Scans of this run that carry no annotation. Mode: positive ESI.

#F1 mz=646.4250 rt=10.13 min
# large [over 15%]
99.0806 125.0696 130.1603 133.0841 140.9577 157.1201 177.1224 293.1584 296.9967 306.2525 422.7416 495.0768 543.4851 550.4887 643.9886 644.4412 644.4910 646.4222

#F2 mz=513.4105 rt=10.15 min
# large [over 15%]
513.4116
# small [up to 15%]
111.1158 123.1159 129.8768 132.0996 172.0450 176.0708 208.2080 228.2064 251.8021 290.1772 293.1648 298.2720 382.7937 402.2325 453.3333 475.3413 511.3863

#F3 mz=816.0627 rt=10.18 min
# large [over 15%]
117.0907 147.0404 157.1024 157.1222 166.1337 175.1303 186.1226 243.1527 247.8391 255.1534 261.1734 273.1973 291.2133 343.2510 349.2606 394.2356 470.3709 483.2149

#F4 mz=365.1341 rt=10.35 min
# large [over 15%]
90.9762 106.0411 107.0877 111.0424 144.0806 151.0983 153.1849 154.8749 166.1568 183.1926 193.0755 196.0703 226.9558 267.0153 279.0301 341.6613 363.1569 363.1958

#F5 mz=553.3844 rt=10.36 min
# large [over 15%]
550.6262 551.6299 553.3892
# small [up to 15%]
81.0683 106.0718 123.0434 176.0627 247.2738 296.2545 299.3476 354.3398 358.2234 372.1572 385.1972 537.3472 549.6749 550.4628 551.3557

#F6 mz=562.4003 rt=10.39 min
# large [over 15%]
162.0513 199.1272 282.2772 307.1090 309.3399 310.3069 363.1694 364.1778 419.2350 420.2429 475.2926 559.3808 559.5079 560.3831
# small [up to 15%]
107.9653 143.0919 238.1605 515.3271

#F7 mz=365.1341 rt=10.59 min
# large [over 15%]
91.0559 111.1221 127.0782 149.1279 157.0821 162.0489 170.1909 183.1880 184.8858 199.1302 222.9724 226.9570 284.2972 306.1199 363.1617 363.2185

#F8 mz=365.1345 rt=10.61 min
# large [over 15%]
102.0910 149.0285 184.8887 185.8847 212.2260 229.1114 270.2771 284.2849 344.7994 347.0437 347.1696 363.3173 365.1346

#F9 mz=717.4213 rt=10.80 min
# large [over 15%]
497.2769 575.4979 669.4030 670.4037 671.4084 702.3985 703.4098 704.4055 717.4232
# small [up to 15%]
228.1432 298.1851 402.2845 416.2986 481.2419 647.4199 648.4194 672.3973 687.4136

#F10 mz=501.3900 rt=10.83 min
# large [over 15%]
107.9694 160.0626 184.8864 255.7943 274.0930 283.2585 320.8544 364.2213 399.2400 414.7657 423.2785 498.5141 498.8758 499.2844 499.3244 499.3735 499.4088 501.3895

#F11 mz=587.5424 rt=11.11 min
# large [over 15%]
90.9909 275.0910 505.3391 585.5172 587.5424
# small [up to 15%]
108.0872 176.0698 219.1731 361.2000 371.1703 400.1916 467.4146 471.2389 475.2044 530.8573 541.5505 563.3701 584.5434

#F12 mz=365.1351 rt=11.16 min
# large [over 15%]
82.9803 90.9781 93.0700 130.1646 162.0564 162.9967 165.1177 183.1867 184.1684 184.8873 186.1817 260.2179 279.2392 297.0680 305.1589 329.2063 362.1054 363.1843

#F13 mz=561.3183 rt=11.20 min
# large [over 15%]
281.2947 515.3230 559.3760 559.5135 561.3237
# small [up to 15%]
109.1003 134.0897 161.0150 163.1154 181.9479 182.2108 226.9502 242.0275 325.0309 391.1136 525.1803 558.5027 559.6667

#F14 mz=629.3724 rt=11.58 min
# large [over 15%]
629.3741
# small [up to 15%]
89.0638 93.0720 134.0581 158.9689 176.0629 211.0951 223.1417 323.9291 349.1725 437.1761 438.0661 454.7102 495.2665 496.3465 586.5384 613.3562 627.5177

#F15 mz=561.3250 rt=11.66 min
# large [over 15%]
134.0628 161.0158 162.0492 202.9894 290.1269 344.2204 380.3480 505.4187 513.3285 515.3290 536.5466 559.3765 559.4487 559.5135 561.3264
# small [up to 15%]
220.9559 326.9098 558.5622

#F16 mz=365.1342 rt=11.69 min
# large [over 15%]
158.9625 159.9582 161.0184 162.0493 177.0961 183.1846 231.0990 248.1223 276.0766 298.9838 317.1323 323.9300 340.2305 356.0416 363.1512 363.1906

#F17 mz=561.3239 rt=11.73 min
# large [over 15%]
559.3795 559.5101 561.3226
# small [up to 15%]
176.0635 209.0868 231.0653 241.9142 243.0564 253.1510 313.1933 363.0938 371.1534 389.1874 457.2836 484.4869 495.3594 558.4616 559.3323

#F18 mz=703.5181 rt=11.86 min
# large [over 15%]
90.9746 99.1184 122.0931 218.8043 226.9549 259.2929 260.1724 301.0638 336.1983 474.3101 475.3155 530.3776 531.3792 586.4456 588.4484 644.3379 700.5460 701.4274

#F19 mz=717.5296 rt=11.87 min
# large [over 15%]
130.1588 474.3098 475.3124 530.3746 530.4555 577.5188 586.4353 587.4389
# small [up to 15%]
123.1202 153.0639 181.1257 297.2660 324.2037 352.8920 428.7981 492.4902 531.3766 539.0196

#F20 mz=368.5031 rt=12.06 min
# large [over 15%]
85.1218 111.1419 162.0814 166.1975 170.2225 174.0989 175.1498 183.2238 184.2208 185.0123 196.0765 196.1210 239.1664 298.7659 324.3912 325.3974 331.2576 366.4453

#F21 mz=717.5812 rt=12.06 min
# large [over 15%]
497.3845 498.3908
# small [up to 15%]
76.9176 122.9620 186.1634 193.1587 218.1251 235.1007 308.3538 423.4991 441.3038 447.4145 498.3389 499.3888 575.6256 677.6477 715.1415 717.5836

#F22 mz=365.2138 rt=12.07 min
# large [over 15%]
90.9162 90.9981 91.0205 99.0603 110.9156 121.1302 125.1187 135.0349 156.1680 183.2318 184.2289 184.9287 185.2152 306.2696 322.2446 363.2819 363.3577 365.2133

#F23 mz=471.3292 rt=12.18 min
# large [over 15%]
116.0542 184.9725 469.3887 471.3268
# small [up to 15%]
162.1326 189.0119 210.0567 216.9193 217.1134 269.0334 269.0953 303.1882 311.3210 328.6876 395.7406 400.9700 425.2957 469.2977

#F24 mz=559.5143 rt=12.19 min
# large [over 15%]
132.1088 133.0909 138.9118 177.0959 188.1139 226.9551 278.2075 302.8214 357.1435 422.0591 425.8781 433.7374 443.1487 475.4328 514.4006 519.3540 557.4764 559.5145

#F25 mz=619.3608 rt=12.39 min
# large [over 15%]
90.9773 268.2651 313.2079 484.7406 503.5025 573.3586 616.5670 617.3831 617.4478 619.3553
# small [up to 15%]
147.0823 162.0576 230.9756 299.1868 312.2974 352.7968 528.7417 615.6022

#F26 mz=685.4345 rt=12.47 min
# large [over 15%]
45.0634 111.1157 176.0707 186.1230 205.1077 214.1472 226.9497 227.9541 243.9402 405.9687 490.1649 551.3770 683.4298 685.4294
# small [up to 15%]
258.1568 275.1352 284.9083 506.3520

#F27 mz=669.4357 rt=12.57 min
# large [over 15%]
669.4352
# small [up to 15%]
132.1036 133.0833 158.9706 226.9489 282.9577 301.1570 302.1630 311.2945 385.2659 388.1391 397.1200 467.2034 507.7692 577.2233 600.4394 629.9872 667.5781

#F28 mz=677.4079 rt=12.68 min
# large [over 15%]
675.4511 677.4118
# small [up to 15%]
158.9634 200.0649 237.1141 244.1075 284.9077 320.8730 335.8831 340.3242 418.7805 545.4080 561.3069 591.3175 611.4800 638.5242 659.5002 675.4130

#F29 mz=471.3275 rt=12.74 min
# large [over 15%]
471.3288
# small [up to 15%]
90.9761 96.9216 115.0560 116.0775 142.9398 233.9050 240.2809 246.9986 269.1339 287.1742 288.1655 328.1609 337.1015 340.1560 415.2696 430.2452 469.3813

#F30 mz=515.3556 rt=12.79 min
# large [over 15%]
119.0936 176.0625 226.9457 513.4063 515.3537
# small [up to 15%]
57.8967 87.9419 118.0848 136.9370 193.1203 199.0746 256.2745 283.2692 344.1138 412.1941 427.3078 469.2297 513.4642

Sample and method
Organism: Pseudomonas aeruginosa
MS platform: maXis
Preparation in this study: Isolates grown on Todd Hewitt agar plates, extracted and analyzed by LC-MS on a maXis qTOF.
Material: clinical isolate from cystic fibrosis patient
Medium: Todd Hewitt agar
Title: CF Strains Todd Hewitt Agar
Accession: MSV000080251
